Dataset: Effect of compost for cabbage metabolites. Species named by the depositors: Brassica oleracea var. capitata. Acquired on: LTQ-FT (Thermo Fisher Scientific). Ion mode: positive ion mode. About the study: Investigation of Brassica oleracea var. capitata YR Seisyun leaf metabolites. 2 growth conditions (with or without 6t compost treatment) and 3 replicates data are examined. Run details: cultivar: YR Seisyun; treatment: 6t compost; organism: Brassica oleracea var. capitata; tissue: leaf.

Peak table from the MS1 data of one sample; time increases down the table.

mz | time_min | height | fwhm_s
424.028 | 6.93 | 5.3e4 | 10
308.091 | 6.96 | 8.8e5 | 7
308.088 | 6.96 | 2.7e5 | 7
308.085 | 6.96 | 1.7e5 | 7
249.125 | 6.96 | 9.3e4 | 7
342.139 | 6.96 | 8.2e4 | 7
249.122 | 6.96 | 7.4e4 | 7
460.202 | 6.96 | 4.9e4 | 10
223.491 | 6.96 | 4.8e4 | 13
249.127 | 6.99 | 4.7e5 | 7
159.113 | 6.99 | 4.4e5 | 9
477.120 | 6.99 | 1.4e5 | 7
159.112 | 6.99 | 1.0e5 | 9
159.111 | 6.99 | 1.0e5 | 7
378.026 | 7.05 | 4.8e4 | 92
441.066 | 7.08 | 5.0e4 | 6
377.041 | 7.38 | 5.6e4 | 105
235.180 | 7.45 | 1.7e5 | 121
360.150 | 7.45 | 5.1e4 | 26
379.038 | 7.48 | 4.7e4 | 86
380.032 | 7.55 | 1.0e5 | 93
1119.724 | 7.69 | 5.8e4 | 170
210.061 | 8.64 | 8.0e4 | 36
210.061 | 8.85 | 5.9e4 | 10
235.180 | 9.77 | 1.3e5 | 23
308.088 | 9.99 | 4.6e5 | 6
308.085 | 9.99 | 3.4e5 | 6
309.088 | 9.99 | 7.4e4 | 6
308.091 | 10.02 | 1.7e6 | 6
377.068 | 10.05 | 1.2e5 | 9
1118.721 | 10.11 | 8.2e4 | 291
210.061 | 10.23 | 1.8e5 | 12
402.087 | 10.23 | 9.2e4 | 14
437.972 | 10.29 | 6.4e4 | 16
438.980 | 10.29 | 5.4e4 | 16
210.061 | 10.31 | 1.5e5 | 8
332.134 | 10.80 | 5.0e4 | 16
259.092 | 10.86 | 7.1e4 | 13
171.076 | 10.86 | 5.2e4 | 15
377.041 | 10.98 | 4.9e4 | 35
